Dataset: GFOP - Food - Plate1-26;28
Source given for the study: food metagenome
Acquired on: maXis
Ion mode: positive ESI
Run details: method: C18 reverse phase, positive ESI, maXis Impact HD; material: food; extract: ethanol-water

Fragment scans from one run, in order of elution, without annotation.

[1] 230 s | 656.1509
137.0597, 7% / 177.0518, 7% / 355.0834, 17% / 415.0984, 10% / 429.0475, 7% / 434.0783, 12% / 447.0568, 10% / 471.0628, 6% / 475.1254, 46% / 476.1285, 14% / 497.1067, 100% / 498.1068, 18% / 531.0798, 9% / 555.0750, 8%

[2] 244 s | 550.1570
124.0347, 3% / 145.0288, 16% / 145.1027, 2% / 146.0349, 2% / 149.0679, 3% / 177.0551, 100% / 178.0578, 13% / 180.0691, 2% / 201.0535, 3% / 251.0933, 16% / 313.0718, 38% / 427.1232, 8% / 428.1273, 2% / 547.3495, 3%

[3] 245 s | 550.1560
117.0304, 4% / 145.0285, 17% / 173.0950, 4% / 177.0550, 100% / 178.0578, 10% / 204.0640, 6% / 207.0671, 4% / 251.0895, 14% / 313.0718, 12% / 325.1168, 4% / 380.1298, 5% / 427.1230, 7% / 516.1719, 8% / 517.1765, 5%

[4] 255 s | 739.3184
166.0874, 8% / 177.0552, 7% / 204.0657, 45% / 207.0651, 7% / 208.0969, 44% / 226.1080, 100% / 227.1096, 12% / 301.1194, 7% / 325.1194, 11% / 339.0982, 10% / 357.1461, 16% / 371.1236, 19% / 496.1753, 6% / 536.2042, 7%

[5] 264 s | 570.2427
138.0911, 26% / 166.0857, 100% / 177.0560, 18% / 283.1061, 15% / 311.1042, 16% / 327.0980, 28% / 339.0980, 70% / 359.1247, 48% / 371.1240, 42% / 446.1729, 32% / 464.1832, 44% / 492.1764, 74% / 493.1807, 23% / 524.2065, 18%

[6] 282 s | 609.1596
145.0300, 23% / 177.0545, 100% / 178.0556, 11% / 283.0583, 14% / 313.0715, 69% / 314.0739, 13% / 337.0708, 11% / 349.2735, 27% / 351.2900, 10% / 367.2817, 16% / 415.1050, 18% / 433.1137, 15% / 529.3369, 9% / 609.1617, 21%

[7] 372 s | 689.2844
497.1806, 3% / 557.2014, 4% / 657.2537, 9% / 658.2614, 18% / 659.2626, 9% / 660.2623, 7% / 661.2559, 2% / 671.2723, 9% / 672.2767, 7% / 673.2742, 2% / 689.2831, 100%

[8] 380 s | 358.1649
131.0020, 47% / 149.0134, 40% / 156.0359, 100% / 158.9963, 16% / 167.0226, 21% / 177.0072, 17% / 191.0262, 18% / 219.0175, 18% / 228.0571, 21% / 277.1383, 15% / 311.0651, 13% / 317.1811, 13% / 335.1877, 14% / 358.1643, 13%

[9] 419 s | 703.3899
541.3325, 6% / 703.3884, 100%

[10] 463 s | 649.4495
337.1034, 13% / 614.3086, 4% / 649.4504, 100%

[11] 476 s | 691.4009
413.1829, 6% / 519.2961, 12% / 520.3014, 2% / 691.4045, 100%

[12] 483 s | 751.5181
749.3445, 11% / 751.5159, 100%

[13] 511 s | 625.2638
393.9711, 2% / 413.9779, 2% / 415.9727, 2% / 455.9873, 2% / 475.9953, 3% / 477.9903, 4% / 538.2583, 2% / 540.0059, 12% / 541.0101, 2% / 558.0178, 5% / 566.2535, 1% / 622.0289, 100% / 623.0320, 23% / 625.2687, 3%

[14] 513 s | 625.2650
331.9542, 1% / 393.9702, 3% / 413.9764, 2% / 415.9718, 2% / 455.9862, 2% / 457.9806, 1% / 475.9930, 2% / 477.9892, 4% / 540.0055, 12% / 541.0095, 2% / 558.0174, 4% / 622.0291, 100% / 623.0319, 23%

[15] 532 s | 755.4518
137.0592, 22% / 231.1759, 11% / 249.1842, 17% / 250.1898, 4% / 277.1806, 100% / 278.1835, 18% / 295.1925, 6% / 335.2603, 12% / 351.2158, 12% / 611.4314, 92% / 612.4334, 40% / 613.4355, 7% / 629.4473, 8% / 630.4457, 5%

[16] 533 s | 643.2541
518.3896, 3% / 519.4018, 6% / 643.2537, 100%

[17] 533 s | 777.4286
184.0750, 57% / 249.1873, 4% / 277.1791, 12% / 317.1730, 6% / 335.1893, 5% / 351.2154, 6% / 373.1964, 5% / 595.4793, 4% / 617.4788, 9% / 651.4235, 100% / 652.4240, 39% / 653.4363, 8% / 669.4334, 7% / 777.4304, 72%

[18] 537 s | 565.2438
119.0851, 10% / 282.2773, 10% / 464.2219, 7% / 477.2278, 9% / 492.2123, 47% / 493.2157, 20% / 509.2173, 10% / 509.2563, 12% / 510.2550, 8% / 521.2515, 11% / 537.2514, 100% / 538.2554, 50% / 539.2538, 8% / 565.2453, 97%

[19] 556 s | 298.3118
256.2645, 11% / 298.3110, 100%

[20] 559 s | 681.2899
494.2344, 15% / 517.2256, 34% / 518.2217, 15% / 563.2649, 66% / 564.2657, 40% / 589.2510, 20% / 607.2512, 37% / 608.2590, 15% / 621.2725, 27% / 622.2770, 23% / 649.2628, 100% / 650.2740, 45% / 651.2692, 27% / 681.2921, 45%

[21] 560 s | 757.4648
137.0594, 26% / 184.0742, 9% / 231.1769, 11% / 249.1860, 15% / 277.1808, 100% / 278.1836, 18% / 295.1904, 7% / 337.2795, 8% / 351.2197, 13% / 573.4902, 6% / 613.4449, 89% / 614.4488, 36% / 615.4628, 6% / 631.4579, 6%

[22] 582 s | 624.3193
460.2271, 2% / 461.2350, 3% / 505.2263, 1% / 533.2576, 2% / 561.2888, 33% / 562.2916, 15% / 563.2944, 3% / 593.2795, 5% / 594.2824, 2% / 621.3104, 100% / 621.6411, 1% / 622.0262, 3% / 622.3132, 71% / 624.3189, 2%

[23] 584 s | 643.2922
147.1201, 3% / 515.3723, 4% / 519.4030, 15% / 640.4067, 17% / 640.9093, 11% / 641.4124, 6% / 643.2899, 100%

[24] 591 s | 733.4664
137.0595, 28% / 183.0412, 5% / 231.1738, 10% / 249.1858, 20% / 277.1794, 100% / 278.1825, 17% / 295.1894, 7% / 313.2748, 13% / 314.2766, 5% / 351.2165, 9% / 589.4476, 96% / 590.4512, 39% / 591.4498, 7% / 607.4553, 9%

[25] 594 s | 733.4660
137.0595, 23% / 183.0377, 4% / 231.1745, 10% / 249.1853, 20% / 277.1794, 85% / 278.1850, 22% / 295.1921, 7% / 313.2726, 14% / 351.2143, 8% / 589.4454, 100% / 590.4505, 43% / 591.4542, 8% / 595.4785, 4% / 607.4596, 6%

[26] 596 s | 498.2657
157.0168, 5% / 159.0128, 4% / 169.0170, 4% / 189.0066, 14% / 191.0001, 6% / 203.0194, 10% / 225.0419, 9% / 335.1552, 6% / 335.2599, 7% / 337.1624, 6% / 337.2713, 12% / 494.5612, 5% / 495.5688, 100% / 496.5722, 22%

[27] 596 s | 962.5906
335.2622, 2% / 337.2735, 1% / 681.3422, 6% / 682.3512, 2% / 683.3613, 6% / 684.3672, 2% / 960.5819, 1% / 962.5903, 100%

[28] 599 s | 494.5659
336.8043, 2% / 494.5670, 100%

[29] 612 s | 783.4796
137.0595, 22% / 184.0735, 78% / 231.1736, 11% / 249.1845, 18% / 277.1802, 100% / 278.1819, 16% / 295.1912, 10% / 351.2175, 7% / 595.4711, 10% / 611.4293, 79% / 612.4334, 41% / 613.4367, 11% / 657.4713, 19% / 658.4772, 10%

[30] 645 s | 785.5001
137.0603, 21% / 249.1859, 17% / 277.1794, 100% / 278.1847, 15% / 295.1904, 8% / 335.2587, 14% / 341.3070, 16% / 597.4882, 67% / 598.4915, 33% / 613.4446, 85% / 614.4479, 41% / 615.4537, 8% / 659.4904, 25% / 660.4912, 8%

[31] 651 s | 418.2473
122.0736, 5% / 123.0815, 3% / 135.0810, 2% / 137.0590, 2% / 150.0676, 38% / 151.0755, 100% / 152.0805, 18% / 163.0748, 2% / 164.0829, 5% / 177.0900, 4% / 191.1061, 23% / 192.1084, 3% / 205.1216, 2% / 416.3650, 34%

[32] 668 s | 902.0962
87.0449, 2% / 99.0817, 2% / 417.2396, 2% / 475.2866, 2% / 533.3305, 3% / 591.3682, 2% / 625.2701, 2% / 649.4142, 3% / 707.4644, 3% / 878.6080, 2% / 899.6141, 3% / 900.1549, 2% / 900.5664, 2% / 902.0975, 100%

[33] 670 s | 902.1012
200.1244, 2% / 417.2444, 4% / 533.3376, 4% / 537.2463, 5% / 565.2452, 3% / 591.3712, 3% / 625.2621, 9% / 626.2746, 5% / 649.4021, 2% / 707.4568, 2% / 881.5930, 2% / 886.5342, 4% / 899.5838, 3% / 902.1004, 100%

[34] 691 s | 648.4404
115.9618, 3% / 337.1032, 8% / 447.2890, 3% / 505.3516, 3% / 591.3912, 3% / 648.4387, 100%

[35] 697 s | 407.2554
115.9646, 43% / 166.9982, 44% / 199.0291, 43% / 405.1737, 100%

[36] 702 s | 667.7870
651.4393, 5% / 651.7757, 7% / 652.1119, 5% / 667.7869, 100%

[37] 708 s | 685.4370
685.4364, 100%

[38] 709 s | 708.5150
439.2093, 11% / 495.2672, 80% / 496.2716, 25% / 497.2731, 6% / 551.3308, 93% / 552.3337, 30% / 553.3369, 10% / 607.3925, 100% / 608.3970, 52% / 609.3970, 11% / 663.4555, 96% / 664.4601, 51% / 665.4584, 8% / 687.4709, 6%

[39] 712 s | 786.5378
123.0907, 8% / 124.0862, 100% / 125.0826, 53% / 126.0875, 5% / 127.0871, 5% / 495.2709, 9% / 551.3305, 12% / 607.3954, 17% / 657.4686, 48% / 658.4732, 26% / 659.4737, 7% / 675.4799, 5% / 783.4799, 45% / 784.4753, 21%

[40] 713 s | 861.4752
583.2493, 6% / 605.2315, 7% / 606.2432, 2% / 861.4781, 100%

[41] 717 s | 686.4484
423.2578, 4% / 452.2822, 4% / 670.7739, 6% / 671.1146, 8% / 671.4601, 3% / 671.7886, 3% / 686.4512, 100%

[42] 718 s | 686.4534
533.3323, 3% / 670.7853, 4% / 671.1198, 4% / 683.4351, 4% / 686.4540, 100%

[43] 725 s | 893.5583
538.2339, 1% / 539.1323, 2% / 539.2422, 100% / 540.2441, 33% / 541.2479, 7% / 542.2227, 1% / 555.2458, 1% / 570.2582, 2% / 583.2307, 4% / 614.2458, 4% / 615.2574, 31% / 616.2620, 13% / 617.2654, 2% / 893.5560, 39%

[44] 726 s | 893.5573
538.2360, 1% / 539.2422, 100% / 540.2458, 38% / 541.2495, 8% / 542.2454, 2% / 583.2363, 5% / 584.2404, 2% / 614.2485, 4% / 615.2612, 23% / 616.2599, 10% / 617.2661, 3% / 893.5565, 39%

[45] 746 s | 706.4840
705.4714, 12% / 705.8038, 11% / 706.1483, 74% / 706.3813, 3% / 706.4825, 100% / 706.8169, 49%

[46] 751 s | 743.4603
148.9976, 54% / 170.9816, 5% / 301.2127, 6% / 323.1938, 7% / 443.2533, 5% / 465.2431, 11% / 467.2543, 8% / 487.2206, 10% / 599.5050, 23% / 600.5132, 7% / 621.4857, 48% / 622.4896, 11% / 741.4434, 11% / 743.4602, 100%

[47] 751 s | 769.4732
170.9816, 3% / 195.0041, 26% / 323.2050, 3% / 325.2152, 16% / 326.2203, 3% / 467.2607, 5% / 487.2254, 3% / 489.2370, 7% / 573.4849, 3% / 767.4653, 18% / 769.4769, 100%

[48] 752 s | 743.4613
148.9977, 51% / 167.0069, 4% / 170.9801, 5% / 323.1974, 5% / 465.2381, 12% / 467.2548, 11% / 487.2201, 8% / 599.5046, 24% / 600.5052, 6% / 619.4665, 5% / 621.4860, 42% / 622.4901, 9% / 741.4453, 9% / 743.4612, 100%

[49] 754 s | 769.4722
170.9797, 7% / 195.0019, 24% / 325.2085, 12% / 465.2674, 4% / 467.2520, 9% / 469.2719, 5% / 487.1975, 4% / 489.2330, 14% / 573.4830, 5% / 702.6287, 3% / 766.4518, 6% / 767.4761, 16% / 769.4761, 100%

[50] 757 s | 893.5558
539.2415, 100% / 540.2464, 38% / 541.2461, 7% / 542.2263, 2% / 555.2313, 2% / 576.2683, 3% / 577.2772, 2% / 583.2309, 6% / 584.2441, 3% / 614.2518, 6% / 615.2601, 49% / 616.2645, 18% / 617.2706, 2% / 893.5564, 68%

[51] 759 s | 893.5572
538.2362, 2% / 539.1392, 2% / 539.2422, 100% / 540.2461, 40% / 541.2494, 8% / 542.2319, 2% / 577.2682, 3% / 583.2328, 5% / 584.2420, 2% / 614.2479, 5% / 615.2567, 48% / 616.2626, 24% / 617.2697, 5% / 893.5558, 79%

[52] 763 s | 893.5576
538.2348, 2% / 539.2437, 100% / 540.2467, 36% / 541.2451, 6% / 542.2445, 1% / 570.2642, 2% / 571.2667, 1% / 583.2343, 4% / 584.2375, 2% / 614.2479, 3% / 615.2582, 52% / 616.2631, 19% / 617.2650, 5% / 893.5576, 69%

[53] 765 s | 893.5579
538.2360, 2% / 539.2429, 100% / 540.2448, 37% / 541.2486, 7% / 583.2314, 5% / 584.2298, 3% / 612.2581, 2% / 614.2568, 2% / 615.2599, 45% / 616.2646, 18% / 617.2676, 4% / 890.5561, 3% / 891.5587, 3% / 893.5569, 63%

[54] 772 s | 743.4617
148.9981, 39% / 301.2134, 6% / 323.1962, 4% / 465.2383, 21% / 466.2388, 5% / 487.2225, 11% / 599.5088, 25% / 600.5085, 11% / 619.4714, 5% / 620.4760, 4% / 621.4899, 40% / 622.4889, 12% / 741.4500, 7% / 743.4644, 100%

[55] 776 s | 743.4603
148.9982, 76% / 167.0070, 8% / 301.2120, 12% / 323.1967, 7% / 465.2364, 18% / 467.2520, 7% / 487.2201, 10% / 597.4904, 7% / 599.5067, 26% / 617.4518, 9% / 619.4703, 11% / 621.4851, 46% / 622.4903, 9% / 743.4633, 100%

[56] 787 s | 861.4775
138.1045, 1% / 198.9756, 2% / 283.0221, 1% / 583.2549, 6% / 584.2578, 2% / 605.2360, 6% / 606.2438, 2% / 607.2536, 1% / 639.4990, 1% / 789.4701, 2% / 790.4683, 5% / 791.4705, 2% / 859.4632, 1% / 861.4779, 100%
